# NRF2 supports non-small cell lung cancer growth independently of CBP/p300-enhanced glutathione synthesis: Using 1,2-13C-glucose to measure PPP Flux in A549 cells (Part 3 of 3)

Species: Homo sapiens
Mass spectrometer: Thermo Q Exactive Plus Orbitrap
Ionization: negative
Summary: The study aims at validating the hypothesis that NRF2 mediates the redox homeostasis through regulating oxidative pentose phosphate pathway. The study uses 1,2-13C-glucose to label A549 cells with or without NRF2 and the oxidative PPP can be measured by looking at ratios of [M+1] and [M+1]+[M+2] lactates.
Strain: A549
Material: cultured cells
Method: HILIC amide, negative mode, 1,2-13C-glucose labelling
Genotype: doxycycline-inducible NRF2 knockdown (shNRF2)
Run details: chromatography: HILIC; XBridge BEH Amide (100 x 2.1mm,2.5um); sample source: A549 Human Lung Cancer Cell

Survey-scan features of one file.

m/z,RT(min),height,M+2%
418.220,1.20,7.7e5,-
435.805,1.20,5.2e5,-
175.017,1.20,3.3e5,-
742.540,1.21,3.9e5,-
399.250,1.21,3.6e5,-
171.102,1.21,1.1e6,-
133.991,1.21,6.8e5,-
716.524,1.21,4.4e5,40
258.002,1.21,3.3e5,-
285.126,1.22,2.6e6,-
433.267,1.22,1.6e6,-
348.122,1.22,6.5e5,-
146.907,1.22,6.4e5,-
237.062,1.22,6.1e5,-
185.118,1.22,5.5e5,-
154.993,1.22,3.9e5,-
267.091,1.22,6.7e5,-
265.075,1.23,6.9e5,-
94.994,1.23,6.8e5,-
215.014,1.23,4.9e5,-
463.277,1.23,4.7e5,-
171.957,1.23,3.6e5,-
173.118,1.23,2.4e6,-
392.241,1.23,2.3e6,-
83.024,1.23,1.2e6,-
389.266,1.23,1.1e6,-
396.087,1.23,1.0e6,-
512.227,1.23,4.8e5,-
575.222,1.23,4.0e5,26
259.166,1.23,5.1e6,-
619.393,1.23,2.7e6,9
556.397,1.23,2.7e6,7
289.102,1.23,1.4e6,-
242.176,1.23,1.4e6,-
199.145,1.23,1.1e6,-
245.151,1.23,8.0e5,-
399.287,1.23,7.6e5,-
185.045,1.23,4.9e5,-
297.134,1.23,3.9e5,-
164.028,1.23,3.5e5,-
761.582,1.24,1.6e6,24
528.274,1.24,9.3e5,24
510.355,1.24,7.5e5,-
216.830,1.24,7.4e5,-
462.283,1.24,7.4e5,-
121.040,1.24,4.6e5,-
208.018,1.24,4.0e5,-
727.523,1.24,3.7e5,-
416.277,1.24,3.5e5,-
604.393,1.24,3.5e5,-
214.832,1.24,1.9e6,-
212.834,1.24,1.6e6,-
385.271,1.24,9.0e5,-
448.267,1.24,8.0e5,-
573.351,1.24,5.9e5,-
321.142,1.24,5.1e5,-
157.086,1.24,4.6e5,-
385.235,1.24,4.5e5,-
223.798,1.24,4.2e5,-
221.800,1.24,3.3e5,-
419.251,1.25,1.2e6,-
307.112,1.25,1.2e6,-
582.378,1.25,8.1e5,-
127.896,1.25,6.1e5,-
123.901,1.25,4.0e6,-
125.899,1.25,1.4e6,-
370.108,1.25,6.3e5,-
134.894,1.26,1.3e6,-
449.261,1.26,6.2e5,-
136.891,1.26,4.2e5,-
148.905,1.26,3.8e5,-
436.284,1.26,3.4e5,-
605.377,1.27,3.1e6,9
554.347,1.27,9.5e5,13
146.965,1.27,1.6e6,-
89.940,1.27,4.8e5,-
542.381,1.27,4.3e6,6
187.061,1.27,2.9e6,-
214.108,1.27,2.7e6,-
134.046,1.27,2.2e6,-
186.113,1.27,1.1e6,-
125.060,1.28,8.7e5,-
355.224,1.28,4.4e5,-
297.280,1.28,3.3e5,-
90.018,1.29,6.5e5,-
148.906,1.29,4.0e5,-
172.957,1.30,7.2e5,-
103.955,1.30,5.3e5,-
373.261,1.30,4.3e5,-
60.016,1.30,3.6e5,-
136.990,1.31,5.9e5,-
194.905,1.31,5.0e5,-
132.867,1.31,4.4e5,-
131.034,1.31,4.2e5,-
119.034,1.31,3.6e5,-
122.975,1.32,1.4e6,-
471.181,1.32,6.5e5,-
181.014,1.32,4.6e5,-
339.229,1.32,9.3e5,-
407.232,1.32,8.7e5,30
